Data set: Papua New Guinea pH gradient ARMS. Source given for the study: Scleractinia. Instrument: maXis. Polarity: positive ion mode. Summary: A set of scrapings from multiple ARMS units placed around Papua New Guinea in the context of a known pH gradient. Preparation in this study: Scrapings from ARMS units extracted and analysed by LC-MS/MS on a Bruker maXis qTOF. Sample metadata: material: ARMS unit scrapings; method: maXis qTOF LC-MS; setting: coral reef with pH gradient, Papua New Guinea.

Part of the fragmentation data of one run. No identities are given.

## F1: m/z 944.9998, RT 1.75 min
186.086 : 96 / 362.928 : 62 / 442.306 : 40 / 703.195 : 79 / 724.753 : 34 / 750.513 : 52 / 766.699 : 42 / 876.854 : 84 / 928.141 : 30 / 944.993 : 100

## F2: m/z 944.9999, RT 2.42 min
520.926 : 100 / 613.858 : 78 / 621.871 : 80 / 673.782 : 96 / 769.982 : 82 / 802.711 : 64 / 820.828 : 56 / 838.616 : 40 / 929.506 : 36 / 942.664 : 46 / 944.994 : 88

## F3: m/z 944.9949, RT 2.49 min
192.951 : 37 / 782.173 : 97 / 816.050 : 45 / 848.685 : 42 / 907.779 : 40 / 924.561 : 63 / 944.998 : 100

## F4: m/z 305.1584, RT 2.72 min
95.090 : 20 / 101.018 : 13 / 117.930 : 18 / 162.056 : 20 / 165.966 : 23 / 173.068 : 9 / 179.059 : 9 / 185.037 : 15 / 189.040 : 17 / 192.004 : 12 / 204.948 : 14 / 208.915 : 18 / 219.081 : 16 / 243.132 : 10 / 250.945 : 16 / 253.901 : 10 / 258.025 : 17 / 275.035 : 16 / 302.907 : 7 / 303.194 : 7 / 305.155 : 100

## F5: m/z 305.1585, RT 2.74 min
96.982 : 16 / 101.952 : 9 / 114.919 : 9 / 143.038 : 14 / 145.099 : 13 / 147.043 : 12 / 167.858 : 10 / 172.979 : 11 / 198.904 : 11 / 199.090 : 11 / 202.955 : 6 / 208.930 : 10 / 210.885 : 7 / 215.131 : 7 / 215.929 : 12 / 224.905 : 8 / 232.933 : 8 / 244.919 : 5 / 245.889 : 9 / 253.936 : 12 / 261.006 : 7 / 262.913 : 7 / 305.157 : 100

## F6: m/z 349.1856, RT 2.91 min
98.099 : 10 / 111.080 : 10 / 115.086 : 15 / 120.075 : 12 / 123.110 : 18 / 127.041 : 10 / 169.023 : 11 / 174.906 : 21 / 177.139 : 12 / 178.910 : 14 / 195.155 : 12 / 198.935 : 11 / 208.941 : 17 / 226.121 : 12 / 227.833 : 4 / 230.908 : 10 / 235.060 : 18 / 253.908 : 7 / 257.166 : 12 / 266.930 : 10 / 297.047 : 13 / 303.184 : 14 / 305.159 : 10 / 305.225 : 8 / 311.200 : 13 / 325.021 : 12 / 346.134 : 4 / 349.184 : 100

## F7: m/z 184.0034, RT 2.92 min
97.967 : 13 / 98.958 : 13 / 99.936 : 17 / 101.948 : 100 / 102.949 : 13 / 111.982 : 13 / 119.960 : 15 / 121.971 : 10 / 126.971 : 12 / 134.905 : 11 / 136.932 : 16 / 156.979 : 16 / 170.081 : 15 / 178.908 : 10

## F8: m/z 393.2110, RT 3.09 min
107.968 : 6 / 139.003 : 5 / 146.055 : 7 / 149.020 : 7 / 156.075 : 5 / 160.920 : 7 / 160.981 : 5 / 187.146 : 7 / 188.917 : 7 / 194.930 : 6 / 214.921 : 5 / 217.103 : 7 / 244.079 : 6 / 246.113 : 6 / 254.898 : 6 / 271.062 : 5 / 277.085 : 6 / 281.001 : 7 / 295.139 : 8 / 295.194 : 7 / 298.108 : 11 / 305.889 : 5 / 307.192 : 7 / 309.201 : 6 / 313.186 : 7 / 313.373 : 7 / 375.162 : 5 / 393.209 : 100

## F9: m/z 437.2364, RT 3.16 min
198.122 : 8 / 214.921 : 9 / 225.006 : 13 / 228.080 : 6 / 234.902 : 7 / 259.017 : 14 / 272.891 : 11 / 275.924 : 8 / 277.092 : 7 / 293.678 : 8 / 298.940 : 11 / 311.021 : 7 / 315.933 : 15 / 318.932 : 11 / 330.946 : 14 / 331.218 : 5 / 332.044 : 10 / 340.397 : 13 / 342.302 : 8 / 360.880 : 9 / 361.115 : 5 / 375.120 : 5 / 375.228 : 12 / 378.872 : 9 / 410.863 : 10 / 437.237 : 100

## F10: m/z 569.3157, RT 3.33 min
102.053 : 11 / 115.972 : 10 / 129.102 : 10 / 132.074 : 9 / 185.094 : 9 / 217.077 : 7 / 220.924 : 9 / 228.110 : 13 / 233.036 : 10 / 306.068 : 9 / 327.210 : 10 / 336.893 : 8 / 343.190 : 12 / 379.943 : 10 / 385.839 : 8 / 397.239 : 12 / 405.312 : 12 / 409.054 : 8 / 438.486 : 12 / 455.395 : 10 / 458.978 : 10 / 470.834 : 12 / 490.234 : 16 / 503.171 : 13 / 537.976 : 10 / 541.249 : 9 / 559.043 : 11 / 569.313 : 100

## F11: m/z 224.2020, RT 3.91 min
93.071 : 4 / 96.080 : 5 / 99.968 : 7 / 101.949 : 13 / 107.089 : 4 / 119.113 : 4 / 119.962 : 4 / 128.936 : 3 / 150.131 : 3 / 152.953 : 3 / 157.001 : 3 / 160.985 : 3 / 178.977 : 3 / 180.923 : 3 / 188.177 : 4 / 189.161 : 4 / 196.166 : 4 / 197.185 : 3 / 203.026 : 3 / 204.176 : 3 / 208.205 : 4 / 209.177 : 3 / 209.210 : 3 / 210.183 : 13 / 215.199 : 3 / 221.172 : 3 / 222.189 : 9 / 224.200 : 100

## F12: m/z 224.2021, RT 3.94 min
93.094 : 7 / 101.949 : 27 / 102.955 : 6 / 109.106 : 8 / 116.972 : 6 / 119.997 : 7 / 131.002 : 7 / 138.125 : 15 / 141.954 : 7 / 152.142 : 6 / 159.973 : 9 / 160.964 : 9 / 173.060 : 11 / 173.146 : 9 / 183.996 : 7 / 194.183 : 7 / 201.190 : 17 / 202.168 : 6 / 208.178 : 7 / 208.207 : 16 / 210.071 : 7 / 210.185 : 14 / 212.208 : 7 / 213.215 : 8 / 215.191 : 7 / 216.204 : 7 / 222.224 : 8 / 224.200 : 100

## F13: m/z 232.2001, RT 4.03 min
99.984 : 7 / 100.933 : 7 / 101.950 : 6 / 115.003 : 8 / 118.107 : 8 / 131.067 : 6 / 138.125 : 7 / 138.909 : 7 / 139.010 : 8 / 151.037 : 8 / 167.036 : 8 / 170.122 : 7 / 170.958 : 7 / 173.941 : 7 / 175.153 : 9 / 186.170 : 8 / 186.996 : 6 / 188.165 : 7 / 188.911 : 7 / 194.180 : 14 / 195.183 : 8 / 196.171 : 15 / 208.210 : 11 / 209.195 : 100 / 210.196 : 9 / 214.186 : 9 / 223.194 : 37 / 224.195 : 8

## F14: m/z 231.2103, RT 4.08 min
101.950 : 13 / 116.000 : 13 / 119.118 : 11 / 125.097 : 14 / 132.074 : 14 / 134.099 : 14 / 145.020 : 16 / 149.130 : 11 / 151.037 : 11 / 159.023 : 13 / 163.031 : 12 / 167.153 : 10 / 179.918 : 16 / 185.053 : 13 / 186.926 : 13 / 189.030 : 12 / 192.940 : 10 / 208.177 : 11 / 209.201 : 18 / 210.204 : 15 / 214.913 : 12 / 215.172 : 15 / 219.014 : 12 / 222.206 : 31 / 223.209 : 17 / 224.205 : 14 / 224.938 : 12 / 231.209 : 100

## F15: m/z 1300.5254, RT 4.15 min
258.300 : 42 / 1177.588 : 55 / 1190.950 : 39 / 1263.314 : 42 / 1270.114 : 61 / 1277.850 : 79 / 1277.942 : 50 / 1292.154 : 39 / 1293.177 : 45 / 1294.480 : 75 / 1294.738 : 63 / 1294.795 : 43 / 1295.015 : 71 / 1295.494 : 100 / 1295.753 : 53 / 1296.048 : 62 / 1296.285 : 62 / 1296.335 : 75 / 1296.514 : 42 / 1296.994 : 63 / 1297.045 : 43 / 1297.769 : 70 / 1298.593 : 71

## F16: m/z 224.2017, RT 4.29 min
97.018 : 17 / 98.980 : 17 / 99.967 : 12 / 100.114 : 13 / 101.952 : 43 / 119.116 : 14 / 127.969 : 17 / 138.132 : 16 / 142.981 : 13 / 143.114 : 17 / 152.074 : 13 / 153.003 : 19 / 158.966 : 21 / 160.989 : 15 / 161.971 : 15 / 162.919 : 14 / 167.163 : 16 / 176.984 : 13 / 177.962 : 15 / 178.991 : 17 / 182.996 : 15 / 201.179 : 15 / 202.967 : 15 / 206.184 : 20 / 207.194 : 13 / 215.200 : 34 / 222.192 : 14 / 224.201 : 100

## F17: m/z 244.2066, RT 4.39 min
111.084 : 22 / 112.091 : 21 / 114.123 : 16 / 114.958 : 22 / 116.955 : 18 / 125.095 : 17 / 128.041 : 21 / 131.008 : 18 / 132.076 : 15 / 132.924 : 14 / 133.972 : 14 / 137.028 : 19 / 145.087 : 14 / 147.079 : 17 / 149.031 : 12 / 150.969 : 25 / 158.093 : 13 / 160.987 : 12 / 168.969 : 14 / 172.110 : 17 / 178.935 : 12 / 186.127 : 21 / 191.057 : 21 / 198.913 : 13 / 199.110 : 15 / 216.922 : 21 / 229.177 : 16 / 244.206 : 100

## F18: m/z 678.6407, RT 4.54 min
136.077 : 8 / 159.088 : 8 / 175.942 : 9 / 199.179 : 100 / 200.189 : 11 / 201.187 : 7 / 202.202 : 9 / 227.177 : 57 / 228.135 : 8 / 228.180 : 9 / 229.178 : 7 / 261.119 : 7 / 273.145 : 15 / 321.151 : 8 / 341.218 : 25 / 413.263 : 8 / 505.365 : 7 / 511.607 : 7 / 527.310 : 7 / 545.084 : 7 / 603.249 : 7 / 611.730 : 7 / 636.217 : 7 / 641.283 : 7 / 641.616 : 9 / 641.943 : 9 / 672.636 : 8 / 672.961 : 7

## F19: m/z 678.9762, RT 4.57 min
107.964 : 14 / 135.009 : 25 / 159.086 : 11 / 199.181 : 100 / 200.184 : 11 / 227.179 : 59 / 228.186 : 16 / 243.936 : 13 / 249.136 : 11 / 307.141 : 18 / 334.915 : 13 / 341.223 : 16 / 342.224 : 17 / 357.061 : 10 / 363.220 : 11 / 413.271 : 14 / 441.273 : 14 / 499.285 : 14 / 504.886 : 15 / 537.356 : 16 / 562.760 : 18 / 577.926 : 11 / 594.861 : 15 / 603.919 : 16 / 618.952 : 10 / 641.610 : 16 / 672.979 : 25 / 673.638 : 13

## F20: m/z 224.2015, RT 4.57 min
93.968 : 12 / 95.102 : 16 / 97.965 : 11 / 101.949 : 61 / 109.107 : 14 / 119.964 : 13 / 124.077 : 16 / 127.068 : 16 / 134.939 : 13 / 139.130 : 19 / 143.994 : 14 / 156.117 : 18 / 160.984 : 15 / 161.057 : 17 / 162.883 : 13 / 163.107 : 6 / 166.947 : 15 / 177.961 : 19 / 177.983 : 12 / 181.998 : 14 / 182.947 : 11 / 202.010 : 13 / 205.045 : 13 / 206.192 : 11 / 208.206 : 26 / 219.022 : 14 / 224.200 : 100

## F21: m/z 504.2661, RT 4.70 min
205.088 : 6 / 206.072 : 4 / 241.098 : 4 / 251.204 : 5 / 267.135 : 4 / 277.109 : 5 / 281.883 : 6 / 287.073 : 5 / 324.404 : 4 / 334.137 : 6 / 341.912 : 4 / 353.015 : 5 / 373.299 : 5 / 380.986 : 4 / 389.345 : 4 / 396.184 : 5 / 401.171 : 4 / 424.242 : 4 / 459.344 : 4 / 461.193 : 6 / 468.229 : 4 / 486.260 : 14 / 486.376 : 5 / 487.255 : 6 / 487.755 : 5 / 488.327 : 6 / 502.451 : 6 / 504.264 : 100

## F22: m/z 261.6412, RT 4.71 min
62.079 : 46 / 107.083 : 67 / 110.971 : 55 / 113.987 : 61 / 119.083 : 71 / 138.947 : 55 / 150.009 : 64 / 150.978 : 90 / 156.063 : 86 / 160.984 : 80 / 162.011 : 72 / 180.899 : 57 / 190.953 : 75 / 198.184 : 51 / 198.989 : 43 / 205.076 : 74 / 214.927 : 70 / 216.975 : 90 / 217.027 : 75 / 219.043 : 51 / 224.070 : 61 / 226.110 : 96 / 233.081 : 72 / 244.213 : 36 / 257.054 : 100

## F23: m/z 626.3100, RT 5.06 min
125.021 : 15 / 129.063 : 15 / 137.133 : 23 / 161.096 : 14 / 163.020 : 15 / 167.116 : 21 / 213.093 : 17 / 227.950 : 14 / 231.047 : 15 / 256.164 : 16 / 261.122 : 14 / 283.217 : 16 / 301.219 : 16 / 310.147 : 15 / 312.151 : 40 / 313.161 : 35 / 322.903 : 14 / 368.142 : 16 / 376.231 : 36 / 377.204 : 16 / 394.241 : 27 / 449.112 : 16 / 479.259 : 100 / 480.256 : 34 / 481.261 : 22 / 487.244 : 18 / 516.371 : 20 / 551.276 : 24

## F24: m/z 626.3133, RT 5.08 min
127.047 : 14 / 132.092 : 21 / 149.099 : 40 / 154.134 : 16 / 155.085 : 18 / 162.021 : 16 / 162.137 : 17 / 179.059 : 23 / 191.139 : 18 / 199.182 : 21 / 223.112 : 18 / 231.171 : 16 / 274.105 : 16 / 289.004 : 17 / 312.147 : 29 / 314.152 : 19 / 358.242 : 18 / 366.855 : 18 / 369.131 : 32 / 375.220 : 14 / 376.231 : 24 / 395.166 : 14 / 424.856 : 14 / 479.251 : 100 / 480.253 : 44 / 541.775 : 14 / 551.277 : 18 / 552.274 : 15

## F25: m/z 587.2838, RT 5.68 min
133.979 : 14 / 135.002 : 19 / 160.164 : 7 / 173.078 : 100 / 174.077 : 16 / 184.069 : 12 / 222.132 : 17 / 254.098 : 25 / 259.097 : 14 / 297.174 : 9 / 297.875 : 11 / 342.898 : 15 / 356.910 : 18 / 387.905 : 13 / 392.891 : 8 / 401.338 : 18 / 433.117 : 12 / 437.192 : 90 / 438.197 : 18 / 439.189 : 19 / 448.788 : 13 / 481.315 : 8 / 495.029 : 14 / 497.020 : 8 / 501.881 : 12 / 546.832 : 7 / 564.792 : 12 / 584.124 : 16

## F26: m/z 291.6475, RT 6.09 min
104.105 : 29 / 112.990 : 58 / 118.931 : 45 / 119.085 : 32 / 125.002 : 30 / 130.028 : 37 / 136.931 : 51 / 141.090 : 40 / 166.072 : 34 / 172.948 : 28 / 180.963 : 69 / 181.982 : 31 / 184.071 : 100 / 192.960 : 59 / 207.996 : 28 / 210.970 : 32 / 220.986 : 32 / 222.987 : 34 / 224.115 : 29 / 228.898 : 31 / 229.013 : 31 / 229.962 : 29 / 240.104 : 41 / 243.024 : 30 / 243.098 : 33 / 245.110 : 28 / 273.006 : 32 / 283.150 : 41

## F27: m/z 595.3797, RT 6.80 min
104.106 : 16 / 120.989 : 12 / 158.961 : 13 / 168.946 : 14 / 220.936 : 12 / 226.958 : 12 / 237.122 : 14 / 288.924 : 12 / 305.912 : 13 / 314.909 : 15 / 324.886 : 11 / 339.158 : 10 / 345.917 : 13 / 355.867 : 10 / 361.120 : 10 / 391.044 : 19 / 391.198 : 12 / 392.880 : 19 / 471.297 : 10 / 472.823 : 10 / 489.283 : 12 / 499.033 : 13 / 509.262 : 11 / 531.240 : 11 / 535.211 : 12 / 538.286 : 11 / 548.366 : 19 / 595.378 : 100

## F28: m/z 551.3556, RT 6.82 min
105.952 : 10 / 182.854 : 9 / 183.072 : 11 / 184.072 : 43 / 184.215 : 8 / 194.934 : 9 / 211.019 : 6 / 221.149 : 10 / 243.002 : 11 / 274.924 : 14 / 295.100 : 8 / 303.109 : 11 / 317.208 : 8 / 330.911 : 11 / 339.866 : 9 / 349.123 : 8 / 361.835 : 10 / 365.277 : 9 / 370.862 : 7 / 374.886 : 7 / 412.184 : 6 / 431.319 : 7 / 437.312 : 7 / 461.258 : 11 / 479.197 : 9 / 491.345 : 8 / 549.037 : 9 / 551.356 : 100

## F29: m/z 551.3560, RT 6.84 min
184.074 : 57 / 185.078 : 7 / 194.936 : 11 / 233.149 : 8 / 258.106 : 10 / 258.944 : 7 / 261.007 : 7 / 262.930 : 9 / 264.928 : 6 / 270.323 : 8 / 271.142 : 7 / 280.892 : 8 / 319.146 : 6 / 336.243 : 7 / 347.898 : 8 / 350.883 : 9 / 372.159 : 6 / 394.989 : 6 / 422.261 : 7 / 446.364 : 9 / 457.214 : 6 / 460.873 : 9 / 466.263 : 7 / 481.286 : 7 / 519.829 : 8 / 524.304 : 8 / 549.279 : 7 / 551.356 : 100

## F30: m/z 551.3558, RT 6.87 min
104.107 : 34 / 124.996 : 27 / 126.024 : 18 / 158.967 : 13 / 164.087 : 18 / 173.078 : 15 / 181.087 : 15 / 184.071 : 100 / 185.069 : 18 / 220.929 : 13 / 221.151 : 14 / 242.986 : 13 / 258.105 : 13 / 262.923 : 13 / 269.253 : 14 / 347.072 : 13 / 349.266 : 16 / 401.242 : 13 / 413.295 : 14 / 416.871 : 15 / 429.352 : 13 / 443.316 : 13 / 463.237 : 15 / 491.258 : 19 / 500.201 : 14 / 529.890 : 15 / 548.481 : 13 / 551.361 : 62
